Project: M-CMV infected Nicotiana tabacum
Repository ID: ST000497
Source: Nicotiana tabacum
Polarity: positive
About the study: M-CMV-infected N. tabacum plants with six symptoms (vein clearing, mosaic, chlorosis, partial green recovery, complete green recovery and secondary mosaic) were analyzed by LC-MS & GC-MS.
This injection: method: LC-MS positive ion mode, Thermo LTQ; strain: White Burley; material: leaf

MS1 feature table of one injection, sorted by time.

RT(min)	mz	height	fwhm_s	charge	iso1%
2.03	182.1	3.6e4	8	-	-
2.03	449.3	2.1e4	2	1	19
2.03	309.3	1.4e4	6	-	-
2.04	217.1	3.5e4	3	-	-
2.04	189.1	2.7e4	3	-	-
2.04	226.1	2.0e4	3	-	-
2.04	231.1	1.6e4	3	-	-
2.04	248.3	1.1e4	3	-	-
2.04	178.1	2.3e4	6	-	-
2.04	165.1	1.8e4	42	-	-
2.04	306.2	1.5e4	3	-	-
2.05	140.2	1.9e4	2	-	-
2.06	268.2	1.6e4	2	-	-
2.06	346.3	1.5e4	3	-	-
2.06	295.7	1.1e4	3	-	-
2.07	188.1	4.1e4	2	-	-
2.07	261.2	1.2e4	2	-	-
2.07	390.6	1.2e4	4	-	-
2.07	142.2	1.1e4	3	-	-
2.08	218.2	4.0e4	2	-	-
2.09	265.3	5.5e4	2	1	27
2.09	128.2	3.4e4	2	-	-
2.09	293.2	1.2e4	2	-	-
2.10	238.2	2.0e4	2	-	-
2.10	310.2	1.6e4	5	-	-
2.10	307.2	1.5e4	3	-	-
2.10	462.1	1.4e4	3	-	-
2.10	385.1	4.3e4	3	1	13
2.10	257.2	2.3e4	3	-	-
2.10	341.2	1.5e4	3	-	-
2.11	166.1	4.3e4	3	-	-
2.11	684.5	1.1e4	3	1	47
2.12	178.1	2.4e4	2	-	-
2.12	296.2	3.9e4	2	-	-
2.12	303.5	2.1e4	3	-	-
2.12	384.2	1.9e4	2	-	-
2.12	297.2	1.4e4	2	-	-
2.12	282.2	1.2e4	2	-	-
2.14	155.1	6.1e4	2	1	18
2.14	332.2	4.2e4	2	1	23
2.14	247.2	1.4e4	2	-	-
2.15	364.4	3.2e4	2	1	20
2.15	359.1	1.7e4	2	1	31
2.15	342.2	1.3e4	3	-	-
2.16	212.1	4.3e4	2	-	-
2.16	229.1	3.6e4	2	-	-
2.16	235.1	1.7e4	9	-	-
2.16	213.1	1.7e4	5	-	-
2.16	230.1	1.6e4	3	-	-
2.16	284.2	1.4e4	3	-	-
2.16	228.2	1.2e4	4	-	-
2.16	370.1	1.2e4	3	-	-
2.16	253.1	2.1e4	3	-	-
2.17	222.2	1.3e4	8	-	-
2.17	302.2	1.2e4	10	-	-
2.18	208.1	2.4e4	2	-	-
2.18	351.5	1.1e4	8	-	-
2.19	173.1	3.2e4	2	-	-
2.19	263.7	1.3e4	3	1	26
2.20	361.3	1.4e4	3	-	-
2.20	526.6	1.3e4	4	-	-
2.20	354.3	1.1e4	5	-	-
2.21	158.1	3.7e4	2	-	-
2.21	483.4	1.2e4	2	1	46
2.21	439.2	3.4e4	2	1	33
2.21	245.1	1.8e4	2	-	-
2.21	177.1	1.7e4	3	-	-
2.21	223.1	1.6e4	3	-	-
2.22	438.3	5.8e4	2	-	-
2.22	146.1	2.2e4	5	-	-
2.22	290.2	1.1e4	7	-	-
2.23	298.2	5.0e4	2	1	29
2.23	330.3	1.5e4	2	-	-
2.23	340.2	1.1e4	5	-	-
2.23	490.1	5.6e4	2	1	8
2.23	303.5	3.1e4	2	-	-
2.23	307.3	2.6e4	4	-	-
2.23	489.1	1.6e4	3	-	-
2.23	294.1	1.3e4	6	-	-
2.23	491.1	1.2e4	4	-	-
2.23	308.3	1.1e4	5	-	-
2.23	372.1	1.1e4	4	-	-
2.24	488.8	3.7e4	2	-	-
2.24	192.2	2.5e4	2	-	-
2.24	518.1	1.4e4	2	-	-
2.24	193.1	1.2e4	4	-	-
2.24	686.4	1.2e4	2	-	-
2.25	515.3	5.4e4	2	1	33
2.25	441.1	3.7e4	2	1	37
2.25	82.8	2.7e4	3	-	-
2.25	600.2	1.7e4	2	1	40
2.25	647.3	1.4e4	3	-	-
2.25	328.3	1.3e4	2	-	-
2.25	340.8	1.3e4	3	-	-
2.25	578.5	1.3e4	2	-	-
2.25	683.4	1.2e4	2	-	-
2.25	208.3	6.1e4	2	-	-
2.25	387.0	4.0e4	2	-	-
2.25	392.3	3.8e4	2	-	-
2.25	306.2	2.4e4	4	-	-
2.25	367.3	2.1e4	2	1	31
2.25	554.3	1.3e4	2	1	19
2.25	487.3	1.3e4	3	-	-
2.26	414.1	5.5e4	2	1	28
2.26	413.2	2.6e4	1	-	-
2.26	594.1	1.4e4	3	1	21
2.27	227.2	5.7e4	2	-	-
2.28	385.3	2.0e4	2	-	-
2.28	157.1	1.6e4	25	-	-
2.28	338.3	2.1e4	2	1	25
2.28	526.6	1.1e4	2	-	-
2.29	276.2	1.8e4	2	-	-
2.29	265.2	1.4e4	3	-	-
2.29	264.0	1.3e4	8	-	-
2.30	284.2	3.0e4	2	-	-
2.30	342.1	1.3e4	2	-	-
2.30	246.2	1.3e4	3	-	-
2.30	433.3	1.1e4	2	1	36
2.31	882.8	1.9e4	2	1	58
2.31	250.2	1.8e4	4	-	-
2.31	356.1	1.4e4	2	1	35
2.31	297.5	1.3e4	5	-	-
2.31	239.2	1.2e4	4	-	-
2.31	261.2	1.2e4	2	-	-
2.32	281.2	1.6e4	18	-	-
2.32	270.2	1.3e4	2	-	-
2.32	407.9	4.4e4	2	-	-
2.32	236.1	1.5e4	8	-	-
2.33	599.6	5.0e4	2	1	35
2.33	635.3	1.3e4	2	-	-
2.34	545.2	3.4e4	2	1	21
2.35	312.2	2.6e4	3	-	-
2.35	351.9	2.4e4	3	1	30
2.35	296.0	2.2e4	4	-	-
2.35	252.2	1.8e4	2	-	-
2.35	238.1	1.4e4	4	-	-
2.35	243.2	1.3e4	2	-	-
2.35	392.2	5.1e4	2	1	26
2.35	342.1	3.9e4	2	1	23
2.35	352.2	1.9e4	4	1	38
2.35	446.1	1.5e4	9	-	-
2.35	347.2	1.5e4	2	-	-
2.36	253.2	1.3e4	4	-	-
2.37	335.2	1.2e4	4	-	-
2.38	323.2	4.9e4	2	-	-
2.38	176.1	4.6e4	2	1	22
2.38	303.6	2.9e4	4	-	-
2.38	519.1	1.7e4	2	1	43
2.38	160.2	1.6e4	24	-	-
2.38	310.1	1.5e4	5	-	-
2.38	289.2	1.2e4	6	-	-
2.40	265.2	1.2e4	4	-	-
2.41	190.1	5.8e4	2	-	-
2.41	882.8	1.2e4	2	1	34
2.42	340.3	4.1e4	2	1	19
2.42	502.2	2.2e4	2	1	17
2.42	353.2	1.2e4	3	-	-
2.43	125.1	1.1e4	43	-	-
2.44	276.4	1.3e4	4	-	-
2.44	390.4	1.2e4	6	-	-
2.44	583.7	4.4e4	4	-	-
2.44	200.1	2.5e4	24	-	-
2.44	80.2	1.1e4	20	-	-
2.45	379.2	2.3e4	2	1	32
2.45	268.1	1.7e4	9	-	-
2.45	323.0	1.2e4	3	-	-
2.45	440.9	1.2e4	6	-	-
2.45	376.3	1.1e4	3	-	-
2.46	292.4	3.0e4	10	-	-
2.46	172.1	2.3e4	14	-	-
2.46	189.1	1.3e4	20	-	-
2.47	308.3	2.5e4	2	-	-
2.47	272.2	2.4e4	3	1	29
2.47	359.3	2.0e4	2	-	-
2.47	307.3	1.3e4	3	-	-
2.48	262.3	4.0e4	2	1	25
2.48	333.3	1.7e4	2	-	-
2.48	355.0	1.1e4	2	-	-
2.49	519.2	1.8e4	3	-	-
2.49	416.4	1.3e4	2	-	-
2.49	334.3	1.1e4	5	-	-
2.50	496.4	2.1e4	2	-	-
2.50	497.4	1.3e4	2	1	38
2.50	295.1	3.7e4	3	-	-
2.52	246.2	2.4e4	2	-	-
2.52	235.2	1.3e4	11	-	-
2.52	405.4	1.1e4	8	-	-
2.53	392.1	3.9e4	2	1	22
2.53	227.1	3.7e4	2	-	-
2.53	389.6	2.6e4	8	-	-
2.53	218.1	1.7e4	15	-	-
2.53	426.1	1.2e4	5	-	-
2.53	276.0	1.2e4	2	-	-
2.53	193.2	5.9e4	2	-	-
2.53	370.1	2.9e4	2	-	-
2.53	305.2	2.2e4	24	-	-
2.53	355.2	2.0e4	3	-	-
2.53	372.1	1.6e4	2	-	-
2.53	285.2	1.5e4	3	-	-
2.53	377.3	1.2e4	2	-	-
2.54	359.2	2.5e4	2	-	-
2.54	355.0	1.9e4	4	-	-
2.54	356.2	1.4e4	3	-	-
2.55	314.2	1.4e4	2	-	-
2.56	433.3	1.4e4	2	-	-
2.56	276.2	1.2e4	2	-	-
2.56	668.1	1.3e4	3	-	-
2.57	232.1	2.2e4	3	-	-
2.57	312.2	1.8e4	4	-	-
2.59	85.0	2.0e4	24	-	-
2.59	725.9	1.6e4	3	-	-
2.59	129.1	1.7e4	48	-	-
2.60	725.2	1.5e4	3	-	-
2.61	234.1	2.7e4	20	-	-
2.61	370.0	2.2e4	2	-	-
2.61	355.0	2.2e4	3	-	-
2.61	306.3	2.1e4	2	1	31
2.61	252.1	1.9e4	2	-	-
2.61	365.3	1.8e4	2	-	-
2.61	250.2	1.3e4	2	-	-
2.61	265.3	1.3e4	4	-	-
2.61	257.2	1.2e4	3	-	-
2.62	227.2	4.8e4	2	-	-
2.62	179.2	3.8e4	2	-	-
2.62	219.1	2.8e4	2	-	-
2.62	143.1	2.3e4	27	-	-
2.62	221.2	2.3e4	2	-	-
2.62	228.2	1.4e4	2	-	-
2.62	214.1	1.3e4	4	-	-
2.62	251.2	1.1e4	3	-	-
2.62	393.3	1.1e4	2	-	-
2.62	290.8	5.1e4	8	-	-
2.62	403.4	2.5e4	3	-	-
2.62	237.2	2.3e4	3	-	-
2.62	249.2	1.5e4	3	-	-
2.62	373.4	1.3e4	3	-	-
2.63	284.2	4.2e4	4	1	31
2.63	363.4	3.0e4	5	1	26
2.63	225.2	2.8e4	3	-	-
2.63	461.4	2.1e4	1	-	-
2.63	469.9	1.8e4	2	-	-
2.63	450.2	1.8e4	2	1	41
2.63	348.1	1.3e4	3	-	-
2.63	456.3	1.2e4	2	-	-
2.64	284.1	5.7e4	2	1	23
2.64	337.9	2.0e4	2	-	-
2.64	248.3	1.4e4	2	-	-
2.64	289.2	1.4e4	4	-	-
2.64	557.6	1.2e4	2	-	-
2.64	358.0	4.9e4	1	-	-
2.64	190.1	4.4e4	2	-	-
2.64	336.9	3.7e4	2	-	-
2.64	300.0	3.6e4	2	-	-
2.64	220.1	3.5e4	3	-	-
2.64	468.8	1.6e4	2	-	-
2.64	427.2	1.4e4	2	-	-
2.64	270.2	1.4e4	4	-	-
2.64	436.1	1.3e4	2	-	-
2.64	421.3	1.2e4	3	-	-
2.65	374.4	4.1e4	2	-	-
2.65	352.2	2.1e4	2	-	-
2.65	354.0	2.1e4	2	-	-
2.65	443.1	1.7e4	2	1	31
2.65	344.2	1.4e4	4	-	-
2.65	442.1	1.4e4	3	-	-
2.65	576.3	1.2e4	3	-	-
2.65	577.3	1.1e4	2	-	-
2.65	573.4	1.1e4	4	-	-
2.66	376.2	3.9e4	2	-	-
2.66	439.3	3.7e4	2	1	45
2.66	381.4	2.6e4	2	-	-
2.66	434.2	2.3e4	2	-	-
2.66	501.3	2.1e4	2	1	36
2.66	590.3	1.9e4	2	-	-
2.66	433.3	1.7e4	3	-	-
2.66	303.5	1.7e4	13	-	-
2.66	435.3	1.5e4	4	-	-
2.66	382.4	1.5e4	2	-	-
2.66	591.3	5.0e4	2	1	49
2.66	413.3	4.4e4	2	1	42
2.66	150.1	4.4e4	7	-	-
2.66	628.4	3.9e4	2	1	35
2.66	216.2	3.6e4	2	-	-
2.66	457.1	3.1e4	2	-	-
2.66	82.8	2.7e4	4	-	-
2.66	493.5	2.7e4	6	1	47
2.66	223.1	2.5e4	2	-	-
2.66	458.3	2.5e4	2	-	-
2.66	110.1	2.4e4	2	-	-
2.66	245.1	2.4e4	3	-	-
2.66	459.3	2.4e4	3	-	-
2.66	834.3	2.2e4	2	-	-
2.66	302.2	2.2e4	6	-	-
2.66	597.0	2.2e4	3	1	43
2.66	230.2	2.2e4	2	-	-
2.66	454.2	1.8e4	2	1	32
2.66	621.2	1.8e4	2	-	-
2.66	456.1	1.8e4	2	-	-
2.66	423.3	1.7e4	2	-	-
2.66	384.7	1.2e4	2	-	-
2.66	111.1	1.1e4	11	-	-
2.66	267.3	1.1e4	6	-	-
2.66	467.7	1.1e4	4	-	-
2.67	386.2	3.9e4	2	1	30
2.67	605.3	3.8e4	2	-	-
2.67	609.1	3.3e4	2	-	-
2.67	385.4	2.6e4	4	-	-
2.67	622.2	2.5e4	2	-	-
2.67	610.2	2.4e4	2	1	47
2.67	453.4	2.3e4	3	-	-
2.67	229.2	2.1e4	2	-	-
2.67	316.1	2.0e4	3	-	-
2.67	514.2	1.8e4	2	-	-
2.67	422.3	1.7e4	2	-	-
2.67	412.3	1.6e4	3	-	-
2.67	319.1	1.4e4	2	-	-
2.67	462.0	1.2e4	2	-	-
2.67	469.2	1.2e4	2	-	-
2.68	412.9	2.0e4	5	-	-
2.68	499.7	1.6e4	2	-	-
2.68	206.1	5.2e4	3	-	-
2.68	183.3	3.2e4	4	-	-
2.68	315.3	1.1e4	3	-	-
2.69	347.3	5.2e4	2	-	-
2.69	333.2	3.6e4	3	1	35
2.69	152.1	3.1e4	3	-	-
2.69	348.3	2.3e4	2	-	-
2.69	270.5	1.1e4	2	-	-
2.70	357.5	5.5e4	2	-	-
2.70	174.1	3.8e4	2	-	-
2.70	227.3	3.7e4	2	-	-
2.70	212.2	3.1e4	2	-	-
2.70	713.6	2.1e4	2	1	40
2.70	191.1	1.3e4	5	-	-
2.71	702.1	1.8e4	1	1	33
2.71	194.1	1.3e4	6	-	-
2.71	407.3	1.3e4	2	-	-
2.71	289.9	1.1e4	3	-	-
2.71	156.1	3.9e4	2	-	-
2.71	295.2	1.6e4	4	-	-
2.71	232.1	1.3e4	4	-	-
2.71	448.2	1.1e4	2	-	-
2.72	158.1	2.1e4	4	-	-
2.72	246.1	1.3e4	5	-	-
2.73	465.4	2.3e4	2	-	-
2.73	290.6	1.2e4	3	-	-
2.74	195.2	4.7e4	6	-	-
2.74	460.4	1.2e4	3	-	-
2.74	266.2	1.2e4	5	-	-
2.74	414.3	1.1e4	2	-	-
2.74	265.2	3.2e4	2	-	-
2.74	377.4	2.4e4	2	-	-
2.74	210.1	2.1e4	4	-	-
2.74	457.3	1.9e4	2	-	-
2.74	378.4	1.8e4	3	-	-
2.74	716.2	1.6e4	2	-	-
2.74	519.2	1.4e4	4	1	53
2.74	452.3	1.1e4	6	-	-
2.75	321.1	3.2e4	7	-	-
2.75	441.3	2.3e4	2	1	28
2.75	468.2	1.5e4	3	-	-
2.76	490.2	2.1e4	1	-	-
2.76	357.3	2.0e4	3	-	-
2.76	579.1	1.3e4	2	-	-
2.76	445.4	5.3e4	2	1	35
2.76	289.5	3.2e4	3	-	-
2.76	854.8	2.7e4	1	-	-
2.76	384.1	2.6e4	3	1	17
2.76	485.9	2.1e4	2	1	37
2.76	488.1	1.7e4	2	-	-
2.76	82.3	1.7e4	3	-	-
2.76	387.2	1.7e4	3	-	-
2.76	275.2	1.6e4	3	-	-
2.76	640.7	1.5e4	5	-	-
2.76	416.2	1.4e4	5	-	-
2.76	536.2	1.4e4	10	-	-
2.76	654.8	1.3e4	1	-	-
2.76	500.2	1.3e4	3	-	-
2.76	337.3	1.3e4	4	-	-
2.77	508.2	5.5e4	2	1	38
2.77	398.2	5.2e4	2	-	-
2.77	849.8	5.1e4	2	-	-
2.77	154.1	2.6e4	2	-	-
2.77	350.9	2.0e4	3	-	-
2.77	425.4	1.9e4	2	-	-
2.77	386.2	1.8e4	3	-	-
2.77	380.1	1.6e4	2	-	-
2.77	654.0	1.6e4	4	-	-
2.77	476.9	1.5e4	4	-	-
2.77	659.0	1.3e4	2	-	-
2.77	512.4	1.2e4	2	-	-
2.77	589.6	1.1e4	2	-	-
2.77	396.3	1.1e4	6	-	-
2.78	851.1	6.1e4	2	-	-
2.78	231.7	5.7e4	2	-	-
2.78	484.0	3.3e4	4	-	-
2.78	284.1	2.6e4	3	-	-
2.78	561.3	2.4e4	2	1	49
2.78	339.4	2.3e4	2	-	-
2.78	656.0	2.2e4	2	1	53
